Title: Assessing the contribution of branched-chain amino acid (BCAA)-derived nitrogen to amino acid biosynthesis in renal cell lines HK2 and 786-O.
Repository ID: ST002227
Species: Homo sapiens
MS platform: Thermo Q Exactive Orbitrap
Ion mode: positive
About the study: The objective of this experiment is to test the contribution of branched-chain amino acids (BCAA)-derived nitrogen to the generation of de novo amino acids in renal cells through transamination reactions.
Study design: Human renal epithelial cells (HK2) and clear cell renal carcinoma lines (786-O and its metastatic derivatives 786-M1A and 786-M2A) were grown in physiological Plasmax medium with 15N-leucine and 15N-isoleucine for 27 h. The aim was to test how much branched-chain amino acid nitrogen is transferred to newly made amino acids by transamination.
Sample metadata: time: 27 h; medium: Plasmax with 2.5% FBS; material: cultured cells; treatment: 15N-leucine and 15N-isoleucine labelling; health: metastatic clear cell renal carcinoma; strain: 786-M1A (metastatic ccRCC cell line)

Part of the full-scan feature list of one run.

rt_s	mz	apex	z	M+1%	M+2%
213	115.086	1.0e5	-	-	-
213	204.114	9.0e4	-	-	-
214	300.288	1.0e5	-	-	-
215	276.179	6.2e5	-	-	-
215	131.048	2.6e5	-	-	-
215	120.075	1.0e5	-	-	-
215	302.304	9.6e4	-	-	-
215	333.188	8.9e4	-	-	-
217	166.077	2.4e5	-	-	-
217	228.268	1.4e5	-	-	-
217	166.075	1.2e5	-	-	-
217	235.168	8.7e4	-	-	-
218	190.086	3.2e5	-	-	-
218	250.042	2.9e5	-	-	-
218	214.098	2.0e5	-	-	-
218	147.983	2.0e5	-	-	-
218	212.083	1.8e5	-	-	-
218	492.085	1.6e5	-	-	-
218	316.013	1.4e5	-	-	-
218	204.132	1.0e5	-	-	-
218	263.109	9.4e4	-	-	-
218	76.039	9.2e4	-	-	-
218	215.093	8.9e4	-	-	-
219	207.112	8.8e5	1	15	-
219	98.984	6.2e5	-	-	-
219	118.065	5.1e5	-	-	-
219	131.049	4.1e5	-	-	-
219	149.059	3.5e5	-	-	-
219	144.080	3.4e5	-	-	-
219	118.049	3.1e5	-	-	-
219	107.049	2.5e5	-	-	-
219	99.055	2.3e5	-	-	-
219	275.103	2.0e5	-	-	-
219	212.105	1.9e5	-	-	-
219	445.163	1.8e5	-	-	-
219	220.181	1.8e5	-	-	-
219	421.136	1.7e5	-	-	-
219	397.109	1.6e5	-	-	-
219	237.086	1.5e5	-	-	-
219	315.157	1.5e5	-	-	-
219	212.103	1.4e5	-	-	-
219	158.092	1.3e5	-	-	-
219	159.076	1.0e5	-	-	-
219	584.471	8.9e4	-	-	-
219	253.128	8.8e4	-	-	-
221	216.066	6.1e5	-	-	-
221	228.097	5.8e5	1	12	-
221	210.049	4.8e5	-	-	-
221	227.138	3.6e5	-	-	-
221	235.080	3.6e5	-	-	-
221	167.083	2.9e5	-	-	-
221	320.294	2.6e5	-	-	-
221	404.216	1.7e5	-	-	-
221	213.093	1.3e5	-	-	-
221	494.082	1.2e5	-	-	-
221	342.201	1.0e5	-	-	-
221	121.077	1.0e5	-	-	-
221	112.070	8.9e4	-	-	-
222	214.090	1.1e6	-	-	-
222	137.081	1.4e5	-	-	-
222	223.096	1.3e5	-	-	-
222	246.133	1.1e5	-	-	-
223	133.098	1.0e6	-	-	-
223	261.159	1.2e5	-	-	-
223	212.127	1.1e5	-	-	-
223	120.094	9.3e4	-	-	-
223	91.054	9.1e4	-	-	-
223	322.153	8.4e4	-	-	-
225	159.062	3.1e5	-	-	-
225	166.097	2.5e5	-	-	-
225	215.077	1.5e5	-	-	-
226	130.049	9.7e5	-	-	-
227	139.097	3.6e5	-	-	-
227	302.146	1.1e5	-	-	-
228	212.086	1.0e5	-	-	-
230	105.074	2.6e5	-	-	-
230	219.097	1.8e5	-	-	-
230	88.050	9.1e4	-	-	-
231	112.112	6.2e5	1	8	-
231	98.984	5.9e5	-	-	-
231	155.117	9.5e4	-	-	-
232	171.076	2.3e5	-	-	-
232	217.117	1.8e5	-	-	-
232	148.096	1.3e5	-	-	-
232	137.045	1.2e5	-	-	-
232	122.081	1.2e5	-	-	-
232	159.027	1.1e5	-	-	-
234	198.087	2.4e5	-	-	-
234	201.123	1.5e5	-	-	-
234	179.048	1.2e5	-	-	-
234	611.182	1.2e5	-	-	-
235	262.164	1.1e6	1	13	-
236	187.107	2.1e5	-	-	-
240	133.105	3.3e5	-	-	-
240	309.202	3.0e5	1	23	-
240	316.187	1.1e5	-	-	-
241	112.050	1.0e6	-	-	-
241	250.079	2.9e5	-	-	-
241	350.986	1.5e5	-	-	-
241	348.989	1.2e5	-	-	-
241	113.047	9.5e4	-	-	-
241	210.169	9.1e4	-	-	-
243	121.072	1.8e5	-	-	-
244	310.234	3.5e5	-	-	-
244	204.150	1.4e5	-	-	-
244	430.070	8.4e4	-	-	-
245	102.066	2.9e5	-	-	-
245	405.198	2.6e5	1	35	-
245	133.093	2.0e5	-	-	-
245	247.226	1.1e5	-	-	-
246	204.045	1.2e5	-	-	-
246	188.128	9.2e4	-	-	-
248	88.075	7.5e5	-	-	-
248	98.984	5.8e5	-	-	-
248	445.163	2.1e5	-	-	-
248	85.027	1.5e5	-	-	-
248	141.065	1.5e5	-	-	-
249	205.119	2.6e5	-	-	-
249	106.086	2.1e5	-	-	-
249	133.114	1.7e5	-	-	-
249	283.026	1.2e5	-	-	-
249	463.092	1.1e5	-	-	-
249	199.180	1.1e5	-	-	-
249	192.023	8.4e4	-	-	-
250	250.050	5.1e5	-	-	-
250	216.058	1.6e5	-	-	-
250	217.068	8.8e4	-	-	-
250	323.018	8.5e4	-	-	-
252	371.229	4.2e5	1	25	-
252	459.098	2.5e5	-	-	-
252	204.200	2.0e5	-	-	-
252	204.042	1.9e5	-	-	-
252	132.096	1.5e5	-	-	-
252	732.550	9.5e4	-	-	-
253	204.130	9.3e5	-	-	-
253	174.125	8.0e5	1	7	-
253	173.128	4.1e5	-	-	-
253	129.102	4.0e5	-	-	-
253	204.138	2.2e5	-	-	-
253	217.055	2.1e5	-	-	-
253	132.107	1.9e5	-	-	-
253	212.083	1.7e5	-	-	-
253	94.065	1.5e5	-	-	-
253	104.107	1.2e5	-	-	-
253	118.050	1.1e5	-	-	-
253	106.050	9.5e4	-	-	-
254	189.086	2.3e5	-	-	-
254	570.455	2.1e5	-	-	-
254	419.313	2.0e5	-	-	-
254	461.095	2.0e5	-	-	-
254	439.381	9.8e4	-	-	-
255	205.120	6.2e5	-	-	-
255	144.101	3.1e5	-	-	-
255	85.027	2.3e5	-	-	-
255	460.098	1.9e5	-	-	-
255	133.084	1.9e5	-	-	-
255	275.257	1.4e5	-	-	-
255	118.071	1.3e5	-	-	-
255	184.058	1.2e5	-	-	-
255	338.265	1.2e5	-	-	-
255	128.143	1.1e5	-	-	-
255	483.407	1.1e5	-	-	-
255	132.087	1.0e5	-	-	-
255	110.060	9.8e4	-	-	-
257	118.081	7.4e5	-	-	-
257	145.049	6.6e5	-	-	-
257	116.070	4.7e5	-	-	-
257	148.060	2.7e5	-	-	-
257	257.148	1.8e5	-	-	-
257	262.123	1.4e5	-	-	-
257	172.133	1.3e5	-	-	-
257	170.096	1.2e5	-	-	-
257	215.163	1.1e5	-	-	-
257	123.040	1.1e5	-	-	-
257	203.102	1.0e5	-	-	-
257	117.067	9.9e4	-	-	-
257	134.105	9.6e4	-	-	-
257	388.253	8.7e4	-	-	-
257	105.042	8.5e4	-	-	-
258	131.047	2.5e5	-	-	-
258	209.091	1.2e5	-	-	-
258	283.164	1.1e5	-	-	-
258	206.146	9.2e4	-	-	-
259	204.135	3.8e5	-	-	-
259	85.027	2.6e5	-	-	-
260	164.076	1.9e5	-	-	-
260	89.071	1.5e5	-	-	-
260	204.141	1.5e5	-	-	-
260	193.133	1.5e5	-	-	-
260	207.130	1.1e5	-	-	-
260	225.134	1.1e5	-	-	-
260	143.106	1.1e5	-	-	-
260	177.112	1.0e5	-	-	-
260	214.068	8.4e4	-	-	-
262	98.984	5.7e5	-	-	-
262	138.066	1.5e5	-	-	-
262	614.481	1.2e5	-	-	-
262	85.047	1.2e5	-	-	-
264	118.099	8.3e5	-	-	-
264	118.121	5.5e5	-	-	-
264	118.050	4.6e5	-	-	-
264	118.070	3.6e5	-	-	-
264	118.075	3.3e5	-	-	-
264	97.991	2.0e5	-	-	-
264	204.040	1.4e5	-	-	-
264	117.981	1.1e5	-	-	-
266	100.112	9.6e5	-	-	-
266	164.136	1.5e5	-	-	-
266	134.106	1.0e5	-	-	-
267	235.164	3.1e5	-	-	-
267	139.050	2.2e5	-	-	-
267	205.120	2.1e5	-	-	-
267	176.139	1.9e5	-	-	-
267	304.211	8.5e4	-	-	-
268	140.068	3.2e5	-	-	-
268	99.055	2.4e5	-	-	-
268	168.945	1.6e5	-	-	-
268	101.107	1.3e5	-	-	-
268	167.106	1.2e5	-	-	-
269	136.075	9.9e5	-	-	-
269	118.078	4.1e5	-	-	-
269	118.102	2.9e5	-	-	-
269	458.101	1.9e5	-	-	-
269	133.093	1.7e5	-	-	-
269	212.104	1.4e5	-	-	-
271	118.071	6.7e5	-	-	-
271	107.070	2.0e5	-	-	-
271	177.062	1.9e5	-	-	-
271	105.953	1.8e5	-	-	-
271	418.314	1.3e5	-	-	-
271	176.065	1.2e5	-	-	-
272	118.091	7.0e5	-	-	-
272	212.084	1.9e5	-	-	-
272	118.123	1.4e5	-	-	-
273	118.076	3.9e5	-	-	-
273	370.232	2.6e5	-	-	-
273	133.082	1.6e5	-	-	-
273	145.097	1.2e5	-	-	-
273	462.097	1.2e5	-	-	-
273	139.086	1.1e5	-	-	-
273	80.049	1.0e5	-	-	-
275	98.984	6.9e5	-	-	-
275	174.991	2.0e5	-	-	-
275	132.107	1.8e5	-	-	-
275	213.159	9.7e4	-	-	-
275	132.117	9.6e4	-	-	-
276	291.069	2.9e5	-	-	-
276	137.045	1.7e5	-	-	-
276	328.331	1.4e5	-	-	-
276	115.075	1.2e5	-	-	-
276	133.114	1.2e5	-	-	-
276	109.101	1.0e5	-	-	-
276	129.138	9.9e4	-	-	-
276	134.105	9.4e4	-	-	-
277	144.927	1.1e5	-	-	-
277	159.065	9.0e4	-	-	-
277	133.085	8.6e4	-	-	-
279	132.097	1.5e5	-	-	-
279	257.073	1.5e5	-	-	-
279	684.200	8.6e4	-	-	-
280	139.050	2.0e5	-	-	-
280	111.055	9.8e4	-	-	-
280	612.180	9.6e4	-	-	-
281	538.161	1.5e5	-	-	-
281	214.119	1.1e5	-	-	-
281	151.056	1.0e5	-	-	-
283	88.075	6.3e5	-	-	-
283	164.091	1.4e5	-	-	-
283	175.071	1.3e5	-	-	-
283	611.182	1.1e5	-	-	-
284	123.055	1.1e6	-	-	-
284	156.174	9.2e5	1	11	-
284	139.017	4.8e5	-	-	-
284	157.060	1.6e5	-	-	-
284	237.195	1.0e5	-	-	-
285	104.052	6.9e5	-	-	-
285	213.123	6.3e5	-	-	-
285	98.984	6.2e5	-	-	-
285	102.055	1.3e5	-	-	-
285	234.014	1.3e5	-	-	-
285	229.154	1.1e5	-	-	-
285	261.159	1.0e5	-	-	-
286	151.057	8.7e4	-	-	-
288	274.909	1.0e5	-	-	-
289	119.089	1.0e6	-	-	-
290	155.053	1.2e5	-	-	-
290	155.046	1.2e5	-	-	-
290	254.172	8.8e4	-	-	-
295	98.984	6.0e5	-	-	-
297	186.076	1.5e5	-	-	-
298	138.055	4.2e5	1	11	-
299	283.164	1.3e5	-	-	-
299	164.066	1.0e5	-	-	-
299	211.169	8.5e4	-	-	-
301	194.048	2.3e5	-	-	-
301	190.049	1.6e5	-	-	-
301	222.096	1.5e5	-	-	-
301	205.083	1.2e5	-	-	-
301	142.116	1.1e5	-	-	-
302	204.086	4.0e5	-	-	-
302	236.072	2.3e5	-	-	-
302	355.024	1.6e5	-	-	-
302	443.227	1.4e5	-	-	-
302	144.065	9.9e4	-	-	-
302	173.080	8.8e4	-	-	-
302	214.126	8.8e4	-	-	-
302	260.052	8.4e4	-	-	-
303	132.080	5.4e5	1	14	-
303	315.157	2.6e5	-	-	-
303	243.052	2.6e5	-	-	-
303	445.163	2.4e5	-	-	-
303	275.103	1.7e5	-	-	-
303	212.086	1.5e5	-	-	-
303	224.112	1.3e5	-	-	-
303	189.067	1.2e5	-	-	-
303	531.096	9.7e4	-	-	-
303	261.241	9.0e4	-	-	-
303	188.059	8.8e4	-	-	-
304	227.078	1.1e6	1	14	-
304	249.060	8.8e5	1	15	-
304	98.984	6.0e5	-	-	-
304	144.080	5.6e5	-	-	-
304	118.065	5.2e5	1	11	-
304	246.123	2.4e5	-	-	-
304	246.094	2.2e5	-	-	-
304	158.081	1.5e5	-	-	-
304	143.072	1.2e5	-	-	-
304	533.093	1.1e5	-	-	-
304	398.173	9.1e4	-	-	-
306	146.060	1.0e6	1	12	-
306	88.075	5.8e5	-	-	-
306	416.183	4.7e5	1	22	-
306	170.059	2.4e5	-	-	-
306	409.185	2.0e5	-	-	-
306	142.065	9.3e4	-	-	-
307	130.065	4.0e5	-	-	-
307	206.094	2.8e5	-	-	-
307	158.083	2.7e5	-	-	-
307	219.076	2.4e5	-	-	-
307	205.105	2.4e5	-	-	-
307	157.075	2.3e5	-	-	-
307	475.131	2.0e5	-	-	-
307	175.086	2.0e5	-	-	-
307	221.091	1.6e5	-	-	-
307	205.069	1.4e5	-	-	-
307	205.109	1.1e5	-	-	-
307	322.153	1.0e5	-	-	-
307	160.075	8.5e4	-	-	-
308	289.052	2.9e5	-	-	-
308	188.077	1.8e5	-	-	-
308	205.067	1.8e5	-	-	-
308	188.044	1.4e5	-	-	-
308	191.081	1.1e5	-	-	-
308	155.117	1.1e5	-	-	-
308	212.062	1.1e5	-	-	-
308	215.138	9.9e4	-	-	-
310	460.147	1.2e5	-	-	-
310	218.092	1.1e5	-	-	-
310	182.048	1.1e5	-	-	-
310	249.184	9.1e4	-	-	-
310	188.095	8.6e4	-	-	-
311	98.984	6.3e5	-	-	-
311	170.117	1.6e5	-	-	-
311	185.128	1.1e5	-	-	-
311	199.104	1.0e5	-	-	-
311	122.060	9.8e4	-	-	-
312	205.088	2.1e5	-	-	-
312	188.063	1.7e5	-	-	-
312	127.050	1.6e5	-	-	-
312	152.128	1.2e5	-	-	-
312	144.138	9.0e4	-	-	-
312	112.069	8.6e4	-	-	-
313	129.102	1.2e5	-	-	-
313	221.138	9.1e4	-	-	-
316	250.987	1.1e5	-	-	-
316	413.265	1.1e5	-	-	-
316	270.180	9.9e4	-	-	-
316	348.027	9.0e4	-	-	-
316	215.163	8.9e4	-	-	-
317	150.037	8.9e4	-	-	-
319	266.074	2.2e5	-	-	-
319	254.993	1.1e5	-	-	-
320	217.068	2.9e5	-	-	-
321	112.050	2.5e5	-	-	-
321	151.032	1.4e5	-	-	-
321	142.152	1.3e5	-	-	-
322	126.136	8.0e5	-	-	-
322	122.081	1.4e5	-	-	-
322	215.023	8.6e4	-	-	-
324	88.050	1.0e5	-	-	-
325	274.909	1.3e5	-	-	-
326	309.202	2.6e5	-	-	-
328	84.044	1.1e6	-	-	-
328	128.143	4.3e5	-	-	-
328	129.077	9.2e4	-	-	-
328	254.172	8.7e4	-	-	-
329	148.096	4.4e5	-	-	-
329	129.127	9.5e4	-	-	-
331	265.137	1.1e5	-	-	-
333	88.075	5.8e5	-	-	-
